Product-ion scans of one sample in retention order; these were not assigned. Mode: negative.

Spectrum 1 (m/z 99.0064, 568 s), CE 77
|| m/z || Rel. Int. ||
|| 99.009 || 2 ||
|| 59.014 || 100 ||
|| 44.051 || 2 ||

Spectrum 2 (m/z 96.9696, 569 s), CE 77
|| m/z || Rel. Int. ||
|| 96.970 || 41 ||
|| 79.958 || 6 ||
|| 78.959 || 100 ||

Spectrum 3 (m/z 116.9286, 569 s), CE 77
|| m/z || Rel. Int. ||
|| 116.929 || 100 ||
|| 100.926 || 1 ||
|| 99.926 || 30 ||
|| 73.030 || 1 ||
|| 59.014 || 2 ||

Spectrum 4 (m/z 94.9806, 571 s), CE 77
|| m/z || Rel. Int. ||
|| 94.981 || 78 ||
|| 76.970 || 100 ||
|| 75.962 || 3 ||
|| 59.967 || 3 ||

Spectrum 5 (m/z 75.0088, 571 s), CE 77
|| m/z || Rel. Int. ||
|| 75.009 || 100 ||
|| 72.993 || 2 ||

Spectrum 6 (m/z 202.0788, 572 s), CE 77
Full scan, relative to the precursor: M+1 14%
|| m/z || Rel. Int. ||
|| 144.174 || 3 ||
|| 143.279 || 3 ||
|| 137.941 || 6 ||
|| 127.284 || 3 ||
|| 126.809 || 4 ||
|| 126.394 || 3 ||
|| 89.693 || 3 ||
|| 69.193 || 3 ||
|| 67.316 || 4 ||
|| 59.014 || 100 ||

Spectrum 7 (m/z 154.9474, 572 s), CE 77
|| m/z || Rel. Int. ||
|| 154.947 || 100 ||
|| 136.937 || 1 ||
|| 94.981 || 2 ||
|| 76.970 || 24 ||
|| 59.014 || 49 ||

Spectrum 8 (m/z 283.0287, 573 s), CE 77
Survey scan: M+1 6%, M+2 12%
|| m/z || Rel. Int. ||
|| 243.829 || 3 ||
|| 239.802 || 3 ||
|| 238.074 || 3 ||
|| 233.117 || 3 ||
|| 201.025 || 100 ||
|| 200.955 || 11 ||
|| 196.039 || 3 ||
|| 167.972 || 3 ||
|| 157.036 || 10 ||
|| 135.945 || 6 ||
|| 78.959 || 31 ||
|| 59.014 || 98 ||
|| 53.901 || 3 ||

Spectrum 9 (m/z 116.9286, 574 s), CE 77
|| m/z || Rel. Int. ||
|| 116.929 || 100 ||
|| 99.926 || 31 ||
|| 73.029 || 1 ||
|| 59.014 || 2 ||

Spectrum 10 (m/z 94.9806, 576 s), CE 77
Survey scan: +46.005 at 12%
|| m/z || Rel. Int. ||
|| 94.981 || 81 ||
|| 76.970 || 100 ||
|| 75.962 || 3 ||

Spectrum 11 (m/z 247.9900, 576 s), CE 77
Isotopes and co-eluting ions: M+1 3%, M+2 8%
|| m/z || Rel. Int. ||
|| 100.030 || 4 ||
|| 62.030 || 5 ||
|| 61.988 || 100 ||
|| 59.014 || 5 ||

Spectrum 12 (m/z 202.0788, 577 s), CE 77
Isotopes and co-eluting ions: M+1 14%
|| m/z || Rel. Int. ||
|| 174.992 || 4 ||
|| 159.033 || 5 ||
|| 137.940 || 4 ||
|| 61.018 || 4 ||
|| 59.014 || 100 ||

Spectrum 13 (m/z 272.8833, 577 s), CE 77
|| m/z || Rel. Int. ||
|| 272.883 || 15 ||
|| 254.872 || 5 ||
|| 177.903 || 2 ||
|| 154.948 || 2 ||
|| 116.929 || 100 ||
|| 99.926 || 39 ||
|| 76.970 || 3 ||

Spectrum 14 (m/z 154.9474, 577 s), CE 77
|| m/z || Rel. Int. ||
|| 154.947 || 100 ||
|| 136.937 || 1 ||
|| 94.981 || 2 ||
|| 76.970 || 22 ||
|| 59.014 || 47 ||

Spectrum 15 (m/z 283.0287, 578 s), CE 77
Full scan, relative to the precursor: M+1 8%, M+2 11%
|| m/z || Rel. Int. ||
|| 201.026 || 83 ||
|| 200.955 || 13 ||
|| 200.945 || 5 ||
|| 157.036 || 12 ||
|| 148.810 || 2 ||
|| 135.945 || 7 ||
|| 101.026 || 2 ||
|| 79.925 || 2 ||
|| 78.959 || 24 ||
|| 59.014 || 100 ||

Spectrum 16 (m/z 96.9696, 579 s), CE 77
|| m/z || Rel. Int. ||
|| 96.970 || 47 ||
|| 79.958 || 6 ||
|| 78.959 || 100 ||
|| 76.970 || 4 ||
|| 58.045 || 2 ||
|| 47.930 || 2 ||

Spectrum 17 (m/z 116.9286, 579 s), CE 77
|| m/z || Rel. Int. ||
|| 116.929 || 100 ||
|| 100.926 || 1 ||
|| 99.926 || 28 ||
|| 73.030 || 1 ||
|| 59.014 || 3 ||

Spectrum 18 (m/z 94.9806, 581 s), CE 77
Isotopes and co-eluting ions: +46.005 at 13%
|| m/z || Rel. Int. ||
|| 94.981 || 71 ||
|| 76.970 || 100 ||
|| 75.962 || 3 ||
|| 59.967 || 3 ||

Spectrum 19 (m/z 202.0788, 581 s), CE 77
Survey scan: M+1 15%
|| m/z || Rel. Int. ||
|| 182.234 || 3 ||
|| 169.896 || 3 ||
|| 159.033 || 6 ||
|| 137.941 || 6 ||
|| 95.861 || 3 ||
|| 78.025 || 3 ||
|| 61.988 || 4 ||
|| 59.014 || 100 ||
|| 57.088 || 4 ||

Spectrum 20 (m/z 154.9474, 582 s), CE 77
|| m/z || Rel. Int. ||
|| 154.947 || 100 ||
|| 94.981 || 2 ||
|| 76.970 || 25 ||
|| 59.014 || 50 ||

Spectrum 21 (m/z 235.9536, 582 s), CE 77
|| m/z || Rel. Int. ||
|| 121.041 || 2 ||
|| 61.988 || 100 ||

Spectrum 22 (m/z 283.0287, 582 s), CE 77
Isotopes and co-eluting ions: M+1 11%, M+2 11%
|| m/z || Rel. Int. ||
|| 263.950 || 3 ||
|| 257.733 || 2 ||
|| 201.026 || 68 ||
|| 200.955 || 11 ||
|| 159.015 || 3 ||
|| 157.036 || 8 ||
|| 135.945 || 5 ||
|| 102.100 || 2 ||
|| 95.104 || 2 ||
|| 78.959 || 25 ||
|| 71.932 || 3 ||
|| 59.014 || 100 ||

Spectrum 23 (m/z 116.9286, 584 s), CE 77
|| m/z || Rel. Int. ||
|| 116.929 || 100 ||
|| 99.926 || 28 ||
|| 73.030 || 1 ||
|| 59.014 || 3 ||

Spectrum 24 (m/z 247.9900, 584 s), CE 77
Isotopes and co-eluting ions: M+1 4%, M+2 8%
|| m/z || Rel. Int. ||
|| 235.659 || 4 ||
|| 220.423 || 4 ||
|| 212.424 || 4 ||
|| 123.045 || 5 ||
|| 110.439 || 6 ||
|| 106.644 || 5 ||
|| 76.970 || 6 ||
|| 74.534 || 5 ||
|| 67.444 || 4 ||
|| 61.988 || 100 ||
|| 58.431 || 4 ||
|| 54.355 || 4 ||

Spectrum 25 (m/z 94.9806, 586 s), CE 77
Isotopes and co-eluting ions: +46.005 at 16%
|| m/z || Rel. Int. ||
|| 94.981 || 67 ||
|| 76.970 || 100 ||
|| 75.962 || 3 ||

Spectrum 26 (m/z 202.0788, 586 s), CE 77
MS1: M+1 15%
|| m/z || Rel. Int. ||
|| 190.568 || 3 ||
|| 159.033 || 4 ||
|| 149.400 || 3 ||
|| 124.379 || 3 ||
|| 115.238 || 3 ||
|| 110.954 || 3 ||
|| 109.168 || 3 ||
|| 108.483 || 3 ||
|| 107.755 || 3 ||
|| 59.014 || 100 ||

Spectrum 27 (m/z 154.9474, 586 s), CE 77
|| m/z || Rel. Int. ||
|| 154.947 || 100 ||
|| 136.937 || 1 ||
|| 94.981 || 2 ||
|| 76.970 || 22 ||
|| 59.014 || 47 ||

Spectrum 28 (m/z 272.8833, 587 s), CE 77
|| m/z || Rel. Int. ||
|| 272.883 || 17 ||
|| 254.872 || 5 ||
|| 236.861 || 3 ||
|| 177.903 || 2 ||
|| 154.948 || 3 ||
|| 117.929 || 2 ||
|| 116.929 || 100 ||
|| 99.926 || 37 ||
|| 76.970 || 2 ||

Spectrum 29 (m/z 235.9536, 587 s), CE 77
|| m/z || Rel. Int. ||
|| 121.041 || 3 ||
|| 61.988 || 100 ||

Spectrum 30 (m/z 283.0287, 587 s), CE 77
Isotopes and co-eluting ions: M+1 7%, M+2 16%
|| m/z || Rel. Int. ||
|| 251.264 || 2 ||
|| 238.274 || 2 ||
|| 201.026 || 91 ||
|| 200.955 || 9 ||
|| 200.945 || 5 ||
|| 170.016 || 2 ||
|| 157.036 || 7 ||
|| 121.078 || 2 ||
|| 114.934 || 3 ||
|| 79.963 || 2 ||
|| 78.959 || 24 ||
|| 76.044 || 2 ||
|| 59.014 || 100 ||

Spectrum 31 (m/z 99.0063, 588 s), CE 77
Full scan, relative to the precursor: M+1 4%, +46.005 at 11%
|| m/z || Rel. Int. ||
|| 82.378 || 3 ||
|| 68.599 || 2 ||
|| 59.014 || 100 ||
|| 42.788 || 3 ||

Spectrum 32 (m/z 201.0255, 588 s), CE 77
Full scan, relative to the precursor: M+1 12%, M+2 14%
|| m/z || Rel. Int. ||
|| 201.025 || 11 ||
|| 157.036 || 6 ||
|| 78.959 || 2 ||
|| 59.014 || 100 ||

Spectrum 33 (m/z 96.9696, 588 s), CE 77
|| m/z || Rel. Int. ||
|| 96.970 || 47 ||
|| 79.957 || 8 ||
|| 78.959 || 100 ||
|| 76.970 || 4 ||

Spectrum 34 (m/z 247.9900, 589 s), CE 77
|| m/z || Rel. Int. ||
|| 159.585 || 4 ||
|| 105.527 || 4 ||
|| 82.524 || 4 ||
|| 82.206 || 4 ||
|| 80.726 || 4 ||
|| 71.379 || 5 ||
|| 61.988 || 100 ||
|| 54.441 || 4 ||
|| 53.699 || 5 ||

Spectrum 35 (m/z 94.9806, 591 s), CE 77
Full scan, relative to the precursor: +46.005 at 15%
|| m/z || Rel. Int. ||
|| 94.981 || 67 ||
|| 76.970 || 100 ||
|| 75.962 || 2 ||

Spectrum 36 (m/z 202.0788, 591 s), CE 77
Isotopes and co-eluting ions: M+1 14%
|| m/z || Rel. Int. ||
|| 199.901 || 3 ||
|| 198.213 || 3 ||
|| 161.798 || 3 ||
|| 161.013 || 4 ||
|| 159.033 || 7 ||
|| 137.941 || 5 ||
|| 110.109 || 3 ||
|| 87.061 || 3 ||
|| 74.037 || 3 ||
|| 61.018 || 3 ||
|| 59.014 || 100 ||

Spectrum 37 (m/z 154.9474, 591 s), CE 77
|| m/z || Rel. Int. ||
|| 154.947 || 100 ||
|| 94.981 || 3 ||
|| 76.970 || 25 ||
|| 59.014 || 47 ||

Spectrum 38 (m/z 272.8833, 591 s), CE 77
|| m/z || Rel. Int. ||
|| 272.883 || 17 ||
|| 254.872 || 4 ||
|| 177.903 || 2 ||
|| 154.947 || 2 ||
|| 116.929 || 100 ||
|| 99.926 || 33 ||

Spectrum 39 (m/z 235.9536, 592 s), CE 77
|| m/z || Rel. Int. ||
|| 61.988 || 100 ||

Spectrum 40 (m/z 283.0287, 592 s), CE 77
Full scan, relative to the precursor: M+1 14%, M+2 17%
|| m/z || Rel. Int. ||
|| 248.122 || 3 ||
|| 201.026 || 89 ||
|| 200.955 || 14 ||
|| 159.016 || 3 ||
|| 157.036 || 8 ||
|| 156.847 || 3 ||
|| 135.946 || 3 ||
|| 78.959 || 25 ||
|| 75.994 || 3 ||
|| 59.014 || 100 ||

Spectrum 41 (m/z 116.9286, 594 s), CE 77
|| m/z || Rel. Int. ||
|| 116.929 || 100 ||
|| 99.926 || 27 ||
|| 73.030 || 1 ||
|| 59.014 || 3 ||

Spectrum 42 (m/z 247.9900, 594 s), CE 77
|| m/z || Rel. Int. ||
|| 224.261 || 5 ||
|| 215.833 || 6 ||
|| 81.992 || 5 ||
|| 61.988 || 100 ||
|| 60.017 || 8 ||

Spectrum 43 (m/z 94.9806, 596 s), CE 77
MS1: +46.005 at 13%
|| m/z || Rel. Int. ||
|| 94.981 || 72 ||
|| 76.970 || 100 ||
|| 75.962 || 2 ||
|| 59.967 || 3 ||

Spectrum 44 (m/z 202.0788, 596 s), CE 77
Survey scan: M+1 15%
|| m/z || Rel. Int. ||
|| 159.034 || 9 ||
|| 137.941 || 13 ||
|| 89.091 || 6 ||
|| 81.116 || 6 ||
|| 59.014 || 100 ||

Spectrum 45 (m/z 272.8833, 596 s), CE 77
|| m/z || Rel. Int. ||
|| 272.883 || 15 ||
|| 254.872 || 4 ||
|| 177.903 || 3 ||
|| 154.947 || 3 ||
|| 116.929 || 100 ||
|| 99.926 || 39 ||
|| 76.970 || 2 ||

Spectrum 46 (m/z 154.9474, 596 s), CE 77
|| m/z || Rel. Int. ||
|| 154.947 || 100 ||
|| 136.937 || 1 ||
|| 94.981 || 1 ||
|| 78.959 || 2 ||
|| 76.970 || 23 ||
|| 59.014 || 55 ||

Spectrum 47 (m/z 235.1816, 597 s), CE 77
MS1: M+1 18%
|| m/z || Rel. Int. ||
|| 235.182 || 65 ||
|| 216.911 || 15 ||
|| 179.119 || 4 ||
|| 174.955 || 2 ||
|| 156.944 || 8 ||
|| 154.947 || 2 ||
|| 121.041 || 18 ||
|| 78.959 || 11 ||
|| 76.970 || 2 ||
|| 61.988 || 100 ||
|| 59.014 || 2 ||

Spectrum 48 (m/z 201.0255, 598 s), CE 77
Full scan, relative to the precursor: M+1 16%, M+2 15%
|| m/z || Rel. Int. ||
|| 201.025 || 13 ||
|| 159.015 || 3 ||
|| 157.036 || 6 ||
|| 135.945 || 10 ||
|| 116.940 || 2 ||
|| 93.034 || 2 ||
|| 78.959 || 7 ||
|| 62.964 || 2 ||
|| 59.014 || 100 ||

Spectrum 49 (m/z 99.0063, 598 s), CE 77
|| m/z || Rel. Int. ||
|| 99.009 || 4 ||
|| 84.134 || 2 ||
|| 83.359 || 3 ||
|| 59.014 || 100 ||
|| 58.628 || 2 ||
|| 50.857 || 2 ||
|| 44.679 || 2 ||

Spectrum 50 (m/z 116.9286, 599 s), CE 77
|| m/z || Rel. Int. ||
|| 116.929 || 100 ||
|| 99.926 || 30 ||
|| 73.029 || 2 ||
|| 59.014 || 4 ||
|| 41.998 || 1 ||

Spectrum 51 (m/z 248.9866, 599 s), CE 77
|| m/z || Rel. Int. ||
|| 210.368 || 29 ||
|| 196.995 || 100 ||
|| 178.983 || 42 ||
|| 177.766 || 27 ||
|| 150.718 || 27 ||
|| 86.553 || 35 ||
|| 70.642 || 29 ||
|| 58.610 || 30 ||
|| 50.035 || 37 ||

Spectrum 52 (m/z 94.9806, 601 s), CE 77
|| m/z || Rel. Int. ||
|| 94.981 || 78 ||
|| 76.970 || 100 ||
|| 75.962 || 2 ||
|| 59.967 || 3 ||

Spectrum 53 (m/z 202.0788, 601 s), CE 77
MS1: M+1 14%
|| m/z || Rel. Int. ||
|| 196.514 || 12 ||
|| 146.867 || 13 ||
|| 139.242 || 12 ||
|| 137.941 || 27 ||
|| 105.257 || 13 ||
|| 94.287 || 13 ||
|| 90.264 || 15 ||
|| 76.245 || 12 ||
|| 66.735 || 11 ||
|| 62.285 || 14 ||
|| 59.014 || 100 ||

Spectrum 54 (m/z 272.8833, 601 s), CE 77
|| m/z || Rel. Int. ||
|| 272.883 || 16 ||
|| 254.872 || 4 ||
|| 177.903 || 2 ||
|| 176.907 || 3 ||
|| 154.947 || 3 ||
|| 116.929 || 100 ||
|| 99.926 || 39 ||
|| 76.970 || 2 ||

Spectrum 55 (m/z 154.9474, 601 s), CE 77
|| m/z || Rel. Int. ||
|| 154.947 || 100 ||
|| 94.981 || 2 ||
|| 78.959 || 7 ||
|| 76.970 || 27 ||
|| 59.014 || 72 ||

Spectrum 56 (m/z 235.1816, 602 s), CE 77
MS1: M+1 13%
|| m/z || Rel. Int. ||
|| 235.182 || 48 ||
|| 216.913 || 6 ||
|| 216.902 || 3 ||
|| 179.119 || 3 ||
|| 156.944 || 7 ||
|| 121.041 || 11 ||
|| 78.959 || 22 ||
|| 61.988 || 100 ||

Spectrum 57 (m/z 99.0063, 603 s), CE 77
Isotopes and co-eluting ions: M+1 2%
|| m/z || Rel. Int. ||
|| 80.886 || 2 ||
|| 59.014 || 100 ||

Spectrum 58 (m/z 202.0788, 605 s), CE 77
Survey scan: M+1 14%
|| m/z || Rel. Int. ||
|| 154.050 || 31 ||
|| 137.941 || 48 ||
|| 133.951 || 29 ||
|| 119.058 || 28 ||
|| 118.063 || 31 ||
|| 59.014 || 100 ||

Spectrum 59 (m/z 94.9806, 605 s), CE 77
|| m/z || Rel. Int. ||
|| 94.981 || 74 ||
|| 76.970 || 100 ||
|| 75.962 || 3 ||

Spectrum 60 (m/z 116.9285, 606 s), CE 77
|| m/z || Rel. Int. ||
|| 116.929 || 100 ||
|| 99.926 || 31 ||
|| 73.029 || 1 ||
|| 61.031 || 1 ||
|| 59.014 || 4 ||

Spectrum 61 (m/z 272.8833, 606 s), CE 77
|| m/z || Rel. Int. ||
|| 272.883 || 16 ||
|| 254.871 || 4 ||
|| 194.917 || 2 ||
|| 177.903 || 3 ||
|| 176.907 || 3 ||
|| 154.948 || 3 ||
|| 116.929 || 100 ||
|| 99.926 || 35 ||
|| 76.970 || 3 ||

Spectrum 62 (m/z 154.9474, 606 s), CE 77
|| m/z || Rel. Int. ||
|| 154.947 || 100 ||
|| 136.937 || 2 ||
|| 94.981 || 3 ||
|| 78.959 || 8 ||
|| 76.970 || 26 ||
|| 59.014 || 95 ||

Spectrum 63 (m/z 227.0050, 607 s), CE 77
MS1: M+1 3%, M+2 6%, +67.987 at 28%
|| m/z || Rel. Int. ||
|| 166.984 || 30 ||
|| 154.947 || 8 ||
|| 59.014 || 100 ||
|| 56.012 || 7 ||

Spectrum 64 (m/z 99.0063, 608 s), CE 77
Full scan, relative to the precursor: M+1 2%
|| m/z || Rel. Int. ||
|| 59.997 || 2 ||
|| 59.014 || 100 ||

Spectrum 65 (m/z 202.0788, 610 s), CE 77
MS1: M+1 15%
|| m/z || Rel. Int. ||
|| 185.851 || 44 ||
|| 176.811 || 52 ||
|| 137.941 || 100 ||
|| 96.960 || 54 ||
|| 79.961 || 43 ||
|| 67.095 || 47 ||
|| 59.014 || 79 ||

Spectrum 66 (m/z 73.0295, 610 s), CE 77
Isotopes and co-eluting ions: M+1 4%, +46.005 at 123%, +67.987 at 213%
|| m/z || Rel. Int. ||
|| 73.029 || 100 ||
|| 44.998 || 2 ||

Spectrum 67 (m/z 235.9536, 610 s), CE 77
|| m/z || Rel. Int. ||
|| 121.041 || 3 ||
|| 61.988 || 100 ||

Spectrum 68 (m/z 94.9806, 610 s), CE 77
|| m/z || Rel. Int. ||
|| 94.981 || 77 ||
|| 76.970 || 100 ||
|| 75.962 || 3 ||
|| 59.967 || 3 ||

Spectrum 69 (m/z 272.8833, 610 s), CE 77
|| m/z || Rel. Int. ||
|| 272.883 || 17 ||
|| 254.872 || 3 ||
|| 177.904 || 2 ||
|| 154.947 || 3 ||
|| 116.929 || 100 ||
|| 99.926 || 38 ||
|| 76.970 || 2 ||

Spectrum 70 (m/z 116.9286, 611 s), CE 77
|| m/z || Rel. Int. ||
|| 116.929 || 100 ||
|| 101.909 || 2 ||
|| 99.926 || 35 ||
|| 59.014 || 3 ||

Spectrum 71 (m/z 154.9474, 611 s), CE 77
|| m/z || Rel. Int. ||
|| 154.947 || 89 ||
|| 94.981 || 3 ||
|| 78.959 || 5 ||
|| 76.970 || 23 ||
|| 59.014 || 100 ||

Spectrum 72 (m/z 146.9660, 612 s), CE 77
|| m/z || Rel. Int. ||
|| 61.988 || 100 ||
|| 45.994 || 3 ||

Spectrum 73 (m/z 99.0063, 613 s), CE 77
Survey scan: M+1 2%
|| m/z || Rel. Int. ||
|| 72.763 || 5 ||
|| 65.880 || 4 ||
|| 65.382 || 4 ||
|| 59.850 || 4 ||
|| 59.014 || 100 ||
|| 47.640 || 4 ||
|| 41.999 || 4 ||
|| 41.129 || 4 ||

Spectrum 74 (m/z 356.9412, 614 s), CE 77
|| m/z || Rel. Int. ||
|| 276.932 || 8 ||
|| 274.881 || 4 ||
|| 258.922 || 6 ||
|| 214.914 || 2 ||
|| 121.030 || 3 ||
|| 61.988 || 100 ||

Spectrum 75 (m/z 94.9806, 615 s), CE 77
|| m/z || Rel. Int. ||
|| 94.981 || 74 ||
|| 76.970 || 100 ||
|| 75.962 || 3 ||

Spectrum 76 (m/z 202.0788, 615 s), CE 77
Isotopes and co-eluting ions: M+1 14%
|| m/z || Rel. Int. ||
|| 167.659 || 82 ||
|| 164.952 || 97 ||
|| 88.388 || 91 ||
|| 84.528 || 89 ||
|| 73.163 || 100 ||
|| 71.922 || 95 ||
|| 62.543 || 87 ||
|| 58.697 || 96 ||
|| 48.518 || 100 ||

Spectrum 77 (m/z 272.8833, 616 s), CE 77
|| m/z || Rel. Int. ||
|| 272.883 || 16 ||
|| 254.872 || 4 ||
|| 236.862 || 3 ||
|| 177.903 || 2 ||
|| 154.947 || 4 ||
|| 116.929 || 100 ||
|| 99.926 || 34 ||
|| 76.970 || 2 ||

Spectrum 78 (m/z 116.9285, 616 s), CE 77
|| m/z || Rel. Int. ||
|| 116.929 || 100 ||
|| 99.926 || 34 ||
|| 59.014 || 2 ||
|| 41.010 || 1 ||

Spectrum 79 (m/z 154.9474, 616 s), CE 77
|| m/z || Rel. Int. ||
|| 154.947 || 63 ||
|| 94.981 || 2 ||
|| 78.959 || 3 ||
|| 76.970 || 17 ||
|| 59.014 || 100 ||

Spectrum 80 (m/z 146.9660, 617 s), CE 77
|| m/z || Rel. Int. ||
|| 61.988 || 100 ||
|| 45.993 || 3 ||

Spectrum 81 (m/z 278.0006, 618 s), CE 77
|| m/z || Rel. Int. ||
|| 259.921 || 32 ||
|| 213.224 || 6 ||
|| 154.831 || 7 ||
|| 95.950 || 6 ||
|| 61.988 || 100 ||
|| 61.928 || 6 ||
|| 54.985 || 6 ||
|| 50.932 || 6 ||

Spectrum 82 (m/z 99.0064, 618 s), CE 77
|| m/z || Rel. Int. ||
|| 64.982 || 8 ||
|| 59.014 || 100 ||
|| 52.002 || 6 ||
|| 46.943 || 8 ||

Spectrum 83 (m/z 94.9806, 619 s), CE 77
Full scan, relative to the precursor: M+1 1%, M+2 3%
|| m/z || Rel. Int. ||
|| 94.981 || 92 ||
|| 76.970 || 100 ||
|| 75.962 || 4 ||
|| 59.967 || 2 ||

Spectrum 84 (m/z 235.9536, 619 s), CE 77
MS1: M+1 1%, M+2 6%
|| m/z || Rel. Int. ||
|| 121.041 || 2 ||
|| 61.988 || 100 ||

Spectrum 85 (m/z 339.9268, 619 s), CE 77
|| m/z || Rel. Int. ||
|| 276.932 || 2 ||
|| 275.935 || 4 ||
|| 257.925 || 2 ||
|| 214.914 || 2 ||
|| 61.988 || 100 ||

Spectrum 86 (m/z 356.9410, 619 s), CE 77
|| m/z || Rel. Int. ||
|| 276.932 || 6 ||
|| 274.881 || 2 ||
|| 258.921 || 4 ||
|| 61.988 || 100 ||

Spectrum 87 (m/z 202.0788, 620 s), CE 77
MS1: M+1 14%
|| m/z || Rel. Int. ||
|| 198.113 || 49 ||
|| 137.941 || 100 ||
|| 106.068 || 52 ||
|| 104.966 || 49 ||
|| 82.018 || 52 ||
|| 74.012 || 56 ||

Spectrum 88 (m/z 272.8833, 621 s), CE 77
|| m/z || Rel. Int. ||
|| 272.883 || 16 ||
|| 254.872 || 3 ||
|| 177.903 || 2 ||
|| 154.947 || 4 ||
|| 116.929 || 100 ||
|| 99.926 || 34 ||

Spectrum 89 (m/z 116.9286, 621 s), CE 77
|| m/z || Rel. Int. ||
|| 116.929 || 100 ||
|| 109.078 || 1 ||
|| 99.926 || 31 ||
|| 59.014 || 1 ||
|| 42.048 || 1 ||

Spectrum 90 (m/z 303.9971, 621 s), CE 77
|| m/z || Rel. Int. ||
|| 241.988 || 4 ||
|| 61.988 || 100 ||
|| 56.919 || 4 ||

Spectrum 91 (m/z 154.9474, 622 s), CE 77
|| m/z || Rel. Int. ||
|| 154.947 || 51 ||
|| 76.970 || 10 ||
|| 59.014 || 100 ||

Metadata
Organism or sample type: Mus musculus
MS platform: Thermo orbitrap exploris 240
Preparation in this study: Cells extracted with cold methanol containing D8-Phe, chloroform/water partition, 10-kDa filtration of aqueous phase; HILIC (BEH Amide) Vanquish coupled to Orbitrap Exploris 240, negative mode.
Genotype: control (empty vector)
Time: 24 h
Treatment: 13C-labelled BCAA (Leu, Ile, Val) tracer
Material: differentiated brown adipocytes
Sample: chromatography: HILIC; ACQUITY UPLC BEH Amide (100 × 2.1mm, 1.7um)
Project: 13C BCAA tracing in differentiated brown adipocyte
